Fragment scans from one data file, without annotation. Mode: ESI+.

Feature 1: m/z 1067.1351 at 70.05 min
104.1051 12
184.0719 10
198.0850 2
329.3239 3
445.2237 5
482.3103 7
483.3250 6
502.3254 4
504.2934 12
505.3144 4
506.3093 10
516.3076 4
520.3359 34
521.3424 12
522.3412 6
542.3215 33
544.3271 6
546.3351 3
566.3154 3
572.3376 6
677.3521 5
980.5055 3
990.4797 5
1023.6357 5
1031.5472 5
1039.6599 6
1040.6692 16
1041.5957 4
1041.6893 2
1042.5648 3
1046.6299 3
1047.6433 5
1048.6444 10
1049.6409 6
1054.5388 8
1067.1360 100

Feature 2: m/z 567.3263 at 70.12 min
86.0965 18
87.0994 5
104.1062 3
146.9810 43
147.9842 3
362.2756 7
383.2515 3
384.2583 14
507.2467 13
508.2500 100
509.2531 5
567.3231 67

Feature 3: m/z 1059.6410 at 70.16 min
86.0965 1
104.1072 12
146.9797 2
184.0738 3
185.0791 1
383.2531 2
457.2286 2
495.3242 1
507.2466 4
516.2620 1
516.3037 19
517.3108 1
542.3195 2
544.3358 2
546.3420 1
566.3196 27
567.3229 5
569.3258 1
582.2825 1
647.4294 1
763.3799 1
817.9451 1
823.4679 1
972.2148 1
1023.5559 1
1030.0464 1
1035.6165 1
1059.6354 100

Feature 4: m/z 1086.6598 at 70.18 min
86.0954 2
146.9802 2
184.0724 31
507.2438 2
508.2491 2
542.3193 9
543.3214 8
544.3375 66
566.3198 17
567.3215 12
1086.6547 100

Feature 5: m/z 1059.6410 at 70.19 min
60.0812 1
86.0946 1
104.1067 17
146.9801 1
457.2308 3
507.2438 3
508.2394 1
516.3042 14
517.3028 1
520.3289 1
544.3416 3
545.3464 1
566.2584 1
566.3193 34
567.3223 8
582.3001 1
663.3129 1
817.4329 1
1044.3616 2
1059.6359 100

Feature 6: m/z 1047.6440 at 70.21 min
62.9815 2
86.0954 3
104.1067 13
146.9802 4
184.0726 4
185.0771 2
204.0843 3
445.2282 5
504.3006 19
505.3075 3
507.2486 8
542.3174 2
544.3358 18
545.3440 19
546.3433 17
547.3496 4
566.1463 2
566.3193 98
567.3206 28
568.3198 3
569.3330 3
1047.6356 100

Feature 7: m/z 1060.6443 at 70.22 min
104.1055 21
133.1022 4
146.9811 4
184.0688 3
187.1013 4
384.2551 3
457.2253 2
483.3222 2
507.2448 8
508.2437 1
516.3030 19
517.3107 10
518.3107 1
542.3167 6
544.3376 7
545.3349 3
566.3172 65
567.0460 1
567.3248 18
567.3778 2
568.3153 3
583.3041 2
584.2963 3
648.4348 2
842.8883 1
843.4667 2
844.4547 2
852.4487 5
1000.6176 1
1015.4894 2
1035.6265 3
1040.3158 2
1054.6235 2
1060.6398 100

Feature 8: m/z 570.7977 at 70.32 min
57.0706 4
60.0809 3
86.0953 14
104.1069 47
141.1264 3
166.0618 7
184.0721 100
185.0779 14
186.0757 6
209.0697 4
211.0293 4
225.0332 8
240.0982 7
266.0598 3
266.0970 10
284.1052 11
293.9520 3
303.0741 3
312.0211 4
353.0185 3
359.1624 5
360.1670 4
382.1047 3
382.1770 3
385.2711 4
390.9835 3
410.6787 11
419.1689 4
495.1603 5
510.2588 3
511.2592 6
526.3271 28
527.3342 5
540.2360 3
542.2335 11
544.3329 9

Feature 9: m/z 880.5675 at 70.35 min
55.0540 3
113.0582 3
146.9812 5
203.1772 5
361.2701 4
383.2507 6
502.2957 3
507.2423 12
542.3223 10
566.3198 100
567.2780 2
567.3253 9
567.9554 2
820.3951 2

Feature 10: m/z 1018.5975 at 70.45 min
104.1080 7
272.9382 5
361.2763 3
457.2353 4
494.3166 7
516.3043 62
516.6708 3
517.2601 3
517.3069 100
518.3201 14
524.2686 3
525.2653 2
542.3242 7
546.2354 2
565.3024 3
566.3224 25
567.3130 4
576.2706 2
590.3226 18
590.9011 3
591.3187 5
592.3343 7
972.4935 3
1018.6036 8

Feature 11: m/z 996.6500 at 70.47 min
184.0694 2
483.2462 4
494.3201 15
495.3246 14
516.3046 3
542.3194 100
543.3234 7
590.3158 6
974.4706 3
977.0496 3
986.7258 2

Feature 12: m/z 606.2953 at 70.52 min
59.0721 8
72.0794 5
86.0951 34
104.1059 18
127.1135 4
162.9549 71
172.0960 5
179.1072 10
198.0839 5
240.9915 4
268.0896 5
281.2065 4
312.0283 6
336.1495 7
337.2718 13
369.1654 4
377.3019 4
407.2476 5
431.2921 15
439.1895 6
503.1827 8
517.2216 4
518.3283 4
532.2408 5
542.8802 6
544.1450 4
547.2190 100
548.2253 27
561.2352 6
568.3380 5
571.3784 6
576.2291 13
583.7317 7
588.2978 5
591.3323 4
606.2930 69

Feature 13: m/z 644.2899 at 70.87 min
72.0809 2
86.0977 1
96.0876 1
103.1319 1
117.0530 2
120.0873 1
120.9640 1
146.9790 1
176.9906 2
184.0737 2
195.0033 1
203.0503 1
233.1511 1
265.0063 2
269.0617 1
283.0168 12
284.0191 2
291.0075 1
362.2679 3
401.2627 1
402.2648 3
463.2163 5
464.2216 22
465.2222 1
481.2252 1
482.2337 6
490.1507 1
494.2194 2
495.1492 1
544.2169 1
577.1122 1
595.2561 1
598.2599 1
610.2635 1
626.2740 3
644.2862 100

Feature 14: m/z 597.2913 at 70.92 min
43.0537 4
57.0706 3
95.0841 5
104.1087 11
105.0679 3
107.0859 2
109.1013 3
114.0651 5
121.1001 3
155.0078 8
163.1462 4
173.0205 4
178.1677 2
184.0719 8
245.2265 5
259.2004 5
261.0368 4
263.2349 10
277.0789 3
297.1240 12
311.1369 26
313.1509 4
319.1260 3
335.0718 3
337.2086 3
337.2720 100
338.2773 5
359.1685 7
362.2692 3
417.2339 4
421.3285 4
494.1622 2
495.1600 11
496.1633 4
520.3367 6
561.2856 3

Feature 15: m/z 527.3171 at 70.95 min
43.0548 4
44.0494 4
62.0595 3
67.0553 4
68.0571 6
79.0528 11
81.0685 7
94.0716 3
95.0475 3
95.0853 2
104.1062 20
105.0693 4
107.0855 4
119.0853 4
122.1053 4
125.0962 4
131.9943 3
135.1154 2
147.0801 5
155.0857 3
169.0914 3
173.1268 5
184.0686 3
198.0528 9
210.1324 2
240.1033 2
288.2029 3
311.6750 6
337.2659 4
351.2805 6
385.2700 6
386.2746 100
387.2754 7
408.9738 3
468.2502 8
509.3141 3

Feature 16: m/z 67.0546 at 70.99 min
41.0398 100

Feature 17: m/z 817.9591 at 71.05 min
104.1065 26
184.0736 27
520.2595 34
521.3514 10
542.3243 100
542.4014 5
543.3269 7
574.2565 26
677.3583 42

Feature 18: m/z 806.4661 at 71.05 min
60.0816 8
104.1069 68
105.1116 3
184.0710 20
263.2311 2
502.3218 6
520.3395 100
521.3410 14
573.2527 2
574.2628 6
677.3517 10
678.3569 2
697.2375 3

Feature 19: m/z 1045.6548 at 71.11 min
104.1067 7
146.9794 2
502.3272 2
520.3370 100
521.3405 21
522.3480 6
525.3466 3
567.3214 3

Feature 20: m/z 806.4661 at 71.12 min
65.9186 3
86.0982 5
103.0743 3
104.1071 100
105.1126 5
184.0729 17
337.2651 2
360.9545 2
502.3268 7
518.2272 2
520.3389 78
521.3395 15
574.2605 5
677.3579 10
697.2316 7
698.2329 2
729.2062 3

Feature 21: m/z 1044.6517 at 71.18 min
86.0962 5
104.1069 19
105.1107 2
507.2433 3
508.2491 5
520.3364 11
521.3447 5
543.3232 3
544.3411 7
566.3190 96
567.3229 100
568.3282 7

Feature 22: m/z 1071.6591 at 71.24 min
70.0653 11
184.0726 14
207.0187 1
316.2347 2
462.3837 9
520.3337 27
520.8104 2
521.3456 4
542.3120 9
543.3256 2
544.3392 22
545.3365 6
545.9951 1
546.3463 8
566.3140 18
568.3143 11
569.0515 2
583.9128 1
702.3495 4
816.3962 2
934.3756 6
939.2273 2
968.4958 12
968.5674 1
1012.5574 2
1013.5759 13
1053.1155 14
1056.6117 2
1071.6626 100

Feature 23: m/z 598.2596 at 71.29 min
86.0973 23
104.1078 39
130.0554 6
130.0675 3
149.0053 5
178.9171 7
184.0744 10
245.0545 1
252.9566 31
253.0171 1
264.9740 8
282.0203 3
297.1160 9
298.0087 1
310.9819 3
312.0268 28
312.0929 1
312.1397 3
338.2712 4
359.1660 26
360.0774 1
360.7455 3
373.1847 2
413.1896 1
415.1967 14
429.1981 3
473.8289 3
478.1661 8
491.6705 1
495.1517 2
496.1510 2
496.7083 4
505.3173 1
542.2331 41
598.2580 100

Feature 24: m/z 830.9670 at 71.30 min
60.0808 4
104.1072 100
105.1018 2
184.0697 11
185.0737 5
502.3309 5
520.3383 19
521.3376 12
521.5664 3
526.3168 9
527.3207 3
544.3378 46
545.3392 16
567.3161 3
574.2586 4
598.2374 4
599.2643 3
677.3500 7
697.2309 3
701.3517 4
702.3611 5
721.2484 2
830.9683 5

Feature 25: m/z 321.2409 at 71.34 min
81.0687 39
279.2066 30
321.2367 100

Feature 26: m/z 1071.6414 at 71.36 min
86.0969 2
104.1065 10
184.0709 5
542.3165 2
544.3372 19
545.3432 10
546.3489 3
568.3365 68
569.3415 100
570.3428 73
590.3235 4

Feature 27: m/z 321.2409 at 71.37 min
45.0311 9
69.0678 71
81.0680 30
99.0774 98
107.0819 24
121.0484 100
121.0970 3
142.0650 45
210.9240 81
217.1944 16
303.1890 33
321.2387 93

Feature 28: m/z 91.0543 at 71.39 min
46.9690 15
62.9640 41
65.0396 100
65.0726 5
65.0839 3
72.9361 6
91.0546 51

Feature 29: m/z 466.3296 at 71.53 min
44.0492 4
86.0939 4
104.1057 21
104.1342 1
119.0811 1
124.9989 17
129.0684 8
166.0605 17
184.0728 2
185.0698 4
229.1539 6
240.0963 6
325.2699 12
329.2416 4
466.3273 100

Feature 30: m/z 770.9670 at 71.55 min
86.0963 4
104.1070 44
184.0725 100
185.0760 7
478.3272 9
496.3387 76
497.3406 20
498.3412 3
550.2585 4
653.3568 19
654.3585 4
673.2427 3
674.2369 2
770.9642 9

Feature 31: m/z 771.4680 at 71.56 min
104.1071 64
184.0727 100
185.0741 5
282.0144 3
360.9740 5
478.3284 8
496.3384 88
497.3426 24
518.3201 2
550.2589 3
552.2551 4
653.3571 15
654.3611 8
655.3594 3
674.2460 4
771.4667 7

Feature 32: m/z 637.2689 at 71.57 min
277.0160 11
278.9923 45
306.9967 6
307.0255 50
309.0221 4
314.0819 2
322.0069 11
325.0031 24
353.0352 11
416.3197 20
429.3317 11
489.2274 10
490.2279 14
518.2733 12
533.1729 8
535.2246 15
536.2390 7
545.2582 13
591.2584 100
591.3409 4
592.2610 41

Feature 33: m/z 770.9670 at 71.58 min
86.0955 4
104.1068 45
184.0725 100
478.3337 4
496.3384 65
497.3444 11
550.2573 4
653.3533 10
654.3646 3
673.2442 4
674.2447 2
770.9673 6

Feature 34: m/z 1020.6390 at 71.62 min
104.1075 5
124.9978 2
184.0724 34
256.1096 2
496.3385 100
497.3429 6
518.3221 23
519.3249 15
530.3120 7
554.2446 3
1013.6530 6
1014.6555 10
1015.6423 4
1020.6325 93

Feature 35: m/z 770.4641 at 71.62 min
86.0966 4
104.1068 41
184.0726 100
185.0753 3
360.9688 4
478.3289 5
496.3386 84
497.3404 11
522.8031 3
550.2582 5
653.3578 11
673.2368 3
770.4634 5

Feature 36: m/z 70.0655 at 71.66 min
42.0351 100
57.0578 41
70.0640 19

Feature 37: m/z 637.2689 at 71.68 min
156.1390 3
235.0021 6
247.9524 3
249.9354 5
277.0152 2
278.9907 12
293.9590 4
307.0248 39
313.1559 2
323.0171 6
325.0031 6
325.2461 4
333.1488 8
353.0306 25
393.2737 3
415.3117 5
480.1176 4
489.2343 15
490.2379 2
491.2293 3
518.6663 2
520.3258 3
521.3397 3
532.1899 7
535.2425 5
545.2564 7
567.1675 3
572.7609 3
590.9427 2
591.2604 100
592.2532 4

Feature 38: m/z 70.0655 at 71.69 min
42.0347 100
53.9390 28
70.0650 15

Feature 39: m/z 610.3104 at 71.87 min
86.0979 5
104.1074 48
146.9810 2
266.0945 5
355.0676 2
435.3365 2
461.2039 5
462.2032 3
483.2477 29
484.2541 4
542.3207 100
543.3207 7
566.3361 2

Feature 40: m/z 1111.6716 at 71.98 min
71.0688 1
86.0966 3
104.1081 10
146.9790 1
198.0855 1
416.2072 2
440.2078 1
483.2523 3
496.3357 2
518.3242 1
519.3141 2
533.2650 2
542.3203 20
543.3191 1
544.3422 2
551.2887 1
567.3110 1
570.3450 2
583.2502 1
592.3345 20
593.3360 2
594.3326 1
613.2283 1
645.3159 1
655.3795 1
657.2487 2
664.1940 1
836.3709 1
1043.6528 1
1061.6436 1
1097.4011 1
1103.5587 1
1106.3654 1
1106.7861 1
1108.4041 1
1111.6669 100

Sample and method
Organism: Homo sapiens
Instrument: 6545 Q-TOF LC/MS
Study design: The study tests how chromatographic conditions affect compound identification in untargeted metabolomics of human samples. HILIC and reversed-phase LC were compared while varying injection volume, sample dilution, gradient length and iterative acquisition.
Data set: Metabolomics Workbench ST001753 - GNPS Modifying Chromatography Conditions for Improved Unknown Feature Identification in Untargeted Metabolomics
